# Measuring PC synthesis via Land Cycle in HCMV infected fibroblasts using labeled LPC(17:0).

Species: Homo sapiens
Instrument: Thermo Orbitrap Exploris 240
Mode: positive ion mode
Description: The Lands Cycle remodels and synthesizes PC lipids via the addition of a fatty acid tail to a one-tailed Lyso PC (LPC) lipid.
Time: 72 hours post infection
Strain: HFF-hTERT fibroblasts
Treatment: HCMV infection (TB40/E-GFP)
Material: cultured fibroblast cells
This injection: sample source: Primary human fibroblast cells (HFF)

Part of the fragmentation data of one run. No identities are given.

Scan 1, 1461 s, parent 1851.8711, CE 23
154.6804   100%, 166.4234   99%, 1573.4276   97%, 1635.5349   94%, 216.0339   89%, 537.5369   88%, 625.8873   88%, 196.4791   85%, 205.1380   81%, 166.4330   79%, 192.4310   77%

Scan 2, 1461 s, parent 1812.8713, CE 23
830.8943   100%, 513.6048   85%, 449.4828   82%, 512.5671   79%, 1191.0446   75%, 409.2594   73%, 150.9696   72%, 239.2355   71%, 166.4966   64%

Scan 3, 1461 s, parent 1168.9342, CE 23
467.3477   100%, 427.5222   92%, 411.4447   91%, 238.7849   90%, 631.8089   87%, 736.0052   87%, 475.9524   83%, 323.8752   77%, 234.0942   74%

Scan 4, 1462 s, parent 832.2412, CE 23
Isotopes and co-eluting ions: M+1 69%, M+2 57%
355.0701   100%, 299.0632   29%, 429.0888   14%, 239.0954   13%, 281.0528   13%, 202.0888   12%, 359.0287   12%, 681.9362   10%, 126.9464   9%, 537.6265   8%, 170.0462   8%, 356.1248   8%, 90.9765   8%, 92.1250   8%, 155.0798   8%

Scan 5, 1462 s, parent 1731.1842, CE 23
1632.7668   100%, 1001.9985   90%, 1165.1571   86%, 267.8299   77%, 960.4987   77%, 348.0807   75%

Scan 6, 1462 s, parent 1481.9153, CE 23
176.8281   100%, 257.1319   86%, 196.3851   85%, 152.5901   85%

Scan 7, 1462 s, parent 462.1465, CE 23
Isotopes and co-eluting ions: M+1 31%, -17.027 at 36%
127.9868   100%, 89.0273   97%, 84.8920   96%, 318.9530   95%

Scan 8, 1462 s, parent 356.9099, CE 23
202.0657   100%, 155.8180   64%, 106.0164   60%, 86.1078   57%, 113.1383   56%, 218.7815   51%, 59.0588   49%

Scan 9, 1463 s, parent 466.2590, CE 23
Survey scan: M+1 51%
302.2318   100%, 263.0816   94%, 145.8109   91%, 250.9987   90%, 343.8813   78%, 197.0759   73%, 76.0364   70%

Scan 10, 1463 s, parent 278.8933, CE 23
80.9478   100%, 59.0324   73%

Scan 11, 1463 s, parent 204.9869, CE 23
204.9871   100%, 88.9781   15%, 176.9920   13%, 194.9046   13%

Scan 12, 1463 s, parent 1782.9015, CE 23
1752.5785   100%, 184.8078   96%, 918.0854   93%, 1200.2253   93%, 386.8003   89%, 420.0748   87%, 362.2247   81%

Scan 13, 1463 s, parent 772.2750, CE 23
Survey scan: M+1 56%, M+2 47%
80.9479   100%, 373.8887   76%, 736.7263   62%, 531.6145   58%

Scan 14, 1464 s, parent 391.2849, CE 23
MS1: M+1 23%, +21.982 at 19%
202.0657   100%, 318.3465   54%, 182.7758   51%, 157.0661   47%, 144.0856   42%

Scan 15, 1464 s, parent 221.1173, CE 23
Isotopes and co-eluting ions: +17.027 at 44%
221.1171   100%, 90.9766   35%, 177.0550   7%, 51.9670   6%, 59.0023   6%, 172.0068   6%

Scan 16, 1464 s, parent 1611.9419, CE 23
1441.6038   100%, 601.9532   88%, 1086.2344   88%, 1238.7953   87%, 180.2792   85%, 279.5981   80%, 328.6595   77%, 1099.4370   76%, 152.8336   76%, 173.3511   76%

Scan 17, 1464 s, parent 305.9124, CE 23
64.1840   100%, 67.9365   97%, 141.1653   93%, 106.5663   93%, 74.2801   90%, 77.1276   87%, 138.5959   87%, 99.6198   87%, 76.1899   86%, 76.4276   84%, 118.5069   82%, 246.5822   82%, 53.7332   81%

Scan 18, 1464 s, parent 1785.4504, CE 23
1488.3751   100%, 1328.0582   89%, 1634.1241   88%, 808.8572   84%, 825.9998   80%, 1113.2883   79%, 404.9575   78%, 848.3774   77%, 291.7927   75%, 575.2020   75%, 263.2377   74%, 629.5660   74%, 152.9828   74%, 278.6120   70%, 491.1835   68%, 307.9639   67%, 579.4986   67%

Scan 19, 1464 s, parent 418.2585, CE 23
81.9503   100%, 350.8921   83%, 328.0240   77%, 105.0362   72%, 53.9997   71%, 75.0958   66%, 66.0894   64%

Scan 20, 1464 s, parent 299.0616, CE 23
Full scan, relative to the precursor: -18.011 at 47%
126.1108   100%, 299.0629   99%

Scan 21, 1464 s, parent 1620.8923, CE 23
1318.2032   100%, 600.2891   88%, 352.3197   87%, 839.9641   86%, 774.4149   83%, 1096.3999   82%, 233.4564   80%, 230.3573   80%, 1318.8640   80%, 166.9189   74%

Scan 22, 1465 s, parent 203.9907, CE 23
203.9909   100%, 49.9178   18%, 153.1086   17%, 96.0056   17%, 159.9358   16%, 48.9094   16%, 80.1034   16%

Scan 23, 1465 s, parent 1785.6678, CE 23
202.0890   100%, 202.0658   85%, 870.6130   71%, 207.7672   58%, 348.1183   57%, 735.5140   56%, 577.7923   56%, 226.1934   54%, 344.2376   54%, 516.9927   54%, 280.3570   53%, 266.2576   50%

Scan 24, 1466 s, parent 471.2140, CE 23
471.2150   100%, 206.9139   31%, 52.9012   28%, 78.0288   25%, 81.8822   23%, 379.3388   23%

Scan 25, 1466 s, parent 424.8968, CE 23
82.1168   100%, 353.3700   99%, 131.0367   97%, 168.8262   92%, 134.0129   90%, 77.9671   78%

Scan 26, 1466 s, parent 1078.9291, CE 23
340.8517   100%, 472.9719   95%, 225.1679   95%, 545.0648   82%, 728.7478   81%, 472.1423   77%

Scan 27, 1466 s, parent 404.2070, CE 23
106.0948   100%, 71.0454   99%, 108.9784   92%, 70.9768   91%, 84.0192   90%, 211.0060   88%, 178.0541   85%, 163.8837   83%

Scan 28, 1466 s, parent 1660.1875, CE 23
1368.3556   100%, 1609.5353   97%, 415.6891   93%, 683.3178   93%, 421.7511   93%, 1414.9036   90%, 179.0939   87%, 291.7744   87%, 344.2720   85%, 317.7016   77%

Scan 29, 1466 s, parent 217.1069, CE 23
217.1060   100%, 155.0704   28%, 100.8781   22%, 174.8359   20%, 52.9748   18%, 55.0113   17%

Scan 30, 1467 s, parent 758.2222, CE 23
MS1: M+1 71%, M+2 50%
299.0617   100%, 429.0883   68%, 503.1072   60%, 355.0702   48%, 415.0363   45%, 359.0286   41%, 281.0508   30%, 239.0953   22%, 221.0847   20%, 149.0452   12%, 225.0431   11%, 295.1034   9%, 341.0190   6%, 513.5815   6%, 626.3652   5%, 427.9260   5%, 123.9026   5%

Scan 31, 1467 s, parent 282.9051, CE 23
267.8999   100%, 53.0811   91%, 59.8982   88%

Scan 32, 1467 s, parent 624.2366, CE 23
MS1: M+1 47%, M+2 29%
369.1227   100%, 101.9649   87%, 98.1256   86%, 548.2440   84%

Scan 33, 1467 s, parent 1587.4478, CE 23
265.5280   100%, 258.9027   98%, 1345.7454   94%, 373.3035   88%, 1010.7125   85%, 635.5945   81%, 237.3053   80%

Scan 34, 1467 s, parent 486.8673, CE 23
366.4500   100%, 354.0820   95%, 116.0384   89%, 117.0233   87%

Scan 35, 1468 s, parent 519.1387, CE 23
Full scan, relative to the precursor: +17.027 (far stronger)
299.0622   100%, 439.6845   88%, 276.1587   81%, 380.9717   79%, 350.9592   77%, 422.9070   77%

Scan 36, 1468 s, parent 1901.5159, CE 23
1221.7899   100%, 689.6680   84%, 731.6984   84%, 367.7658   83%, 589.3721   76%, 192.2225   75%

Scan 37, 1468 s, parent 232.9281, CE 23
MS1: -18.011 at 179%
102.6972   100%, 134.7620   86%, 95.7237   84%, 54.4294   81%, 94.4713   80%, 80.8607   79%, 79.1841   79%, 91.2380   74%, 66.6380   73%, 112.7491   70%, 64.2814   67%

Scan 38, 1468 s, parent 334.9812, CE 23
205.0225   100%, 209.9420   61%, 174.2083   57%, 315.3728   56%

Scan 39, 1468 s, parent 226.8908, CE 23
90.9766   100%, 62.3198   69%, 73.9371   62%, 66.6650   61%, 86.8172   61%, 138.7374   53%, 86.6176   52%, 74.7351   52%, 98.2034   51%, 91.4351   50%, 169.2689   47%, 91.7160   44%

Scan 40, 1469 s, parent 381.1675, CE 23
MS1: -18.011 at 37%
381.1674   100%, 58.9709   8%, 195.1730   7%, 345.0402   6%, 128.8887   6%, 115.8624   6%

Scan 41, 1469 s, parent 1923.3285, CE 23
202.0658   100%, 900.1578   57%, 1223.6570   57%, 488.8453   55%, 268.4884   51%

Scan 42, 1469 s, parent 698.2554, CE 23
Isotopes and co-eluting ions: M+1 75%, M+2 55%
295.1034   100%, 369.1210   65%, 239.0954   38%, 296.8759   34%, 246.8199   33%, 158.1917   30%, 262.7307   29%, 299.2812   27%, 153.0937   27%

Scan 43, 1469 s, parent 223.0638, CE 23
223.0636   100%, 175.1225   21%, 126.0752   16%, 63.8964   16%

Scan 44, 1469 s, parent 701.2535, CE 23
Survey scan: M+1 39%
692.0644   100%, 113.9960   89%, 120.8572   88%, 131.9479   86%, 557.6892   81%

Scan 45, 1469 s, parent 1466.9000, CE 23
494.8543   100%, 727.2761   92%, 179.0085   85%, 230.0894   81%, 738.2670   78%, 427.0880   76%, 470.0488   74%, 702.9828   69%

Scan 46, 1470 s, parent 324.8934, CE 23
52.2616   100%, 214.4706   97%, 59.4635   92%, 317.4485   89%, 138.9908   85%, 247.9355   83%, 307.5719   80%, 75.7934   79%, 229.7003   78%, 109.2607   77%, 102.6039   77%

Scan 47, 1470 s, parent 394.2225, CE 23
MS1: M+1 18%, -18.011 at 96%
69.9333   100%, 352.7745   99%, 243.7479   97%

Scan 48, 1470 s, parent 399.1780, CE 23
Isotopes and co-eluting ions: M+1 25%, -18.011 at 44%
399.1777   100%, 53.0325   2%, 175.0062   2%, 111.8807   2%, 88.0751   2%, 88.9783   2%, 86.0451   2%

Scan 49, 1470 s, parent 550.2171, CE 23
105.5785   100%, 61.5977   94%, 483.0434   90%, 76.8426   86%, 160.8029   84%, 279.6643   81%, 100.5633   81%, 124.1601   80%, 86.3966   80%, 63.1249   77%, 78.2536   76%, 124.7998   76%, 120.4967   75%, 88.4439   74%

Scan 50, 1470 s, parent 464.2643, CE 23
289.8449   100%, 321.0875   91%, 380.9987   86%, 99.9742   84%, 88.8951   80%

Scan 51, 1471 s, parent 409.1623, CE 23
409.1617   100%, 60.0115   26%, 151.8741   22%, 192.9949   21%, 271.3047   21%, 67.0339   20%

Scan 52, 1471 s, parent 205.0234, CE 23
205.0233   100%, 88.9783   11%, 84.9596   11%

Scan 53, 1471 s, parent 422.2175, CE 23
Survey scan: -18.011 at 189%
122.8506   100%, 155.0661   99%, 108.1366   97%, 110.0232   92%

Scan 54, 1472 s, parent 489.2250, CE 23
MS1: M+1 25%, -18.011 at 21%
489.2245   100%, 202.0657   12%, 418.9943   10%, 438.9743   9%, 90.9767   7%, 213.7637   7%, 88.9781   7%, 80.0818   7%, 466.4317   6%, 453.1335   6%, 315.7635   6%, 81.0559   6%, 456.0833   6%

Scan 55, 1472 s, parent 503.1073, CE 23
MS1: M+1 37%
299.0616   100%, 415.0367   57%, 149.0449   47%, 344.9763   33%, 503.1086   28%, 281.0512   27%, 54.9937   24%, 86.0944   22%, 181.0310   21%

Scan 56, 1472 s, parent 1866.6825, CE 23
202.0888   100%, 222.1060   59%, 943.2453   58%, 195.2600   57%, 178.3556   52%, 448.2607   52%, 315.6281   50%, 298.4250   50%

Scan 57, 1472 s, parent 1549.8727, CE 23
202.0890   100%, 1141.5763   80%, 1065.5680   77%, 210.9101   71%, 250.4360   69%, 1357.8037   68%, 336.3427   66%, 300.1346   61%

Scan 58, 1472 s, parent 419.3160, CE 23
202.0890   100%, 103.9477   70%, 375.2427   68%, 88.9783   67%, 308.8290   63%, 341.0788   63%, 349.8326   62%, 79.0909   59%, 145.8093   58%, 144.0047   56%

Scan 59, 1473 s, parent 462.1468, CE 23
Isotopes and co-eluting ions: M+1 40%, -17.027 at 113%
202.0890   100%, 52.0217   57%, 61.9040   52%, 119.0957   50%

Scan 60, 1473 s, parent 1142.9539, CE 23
1035.3654   100%, 764.9919   98%, 531.1657   94%, 521.1719   90%, 948.7726   89%, 824.4727   88%, 233.8046   82%, 335.8432   82%, 314.9555   79%
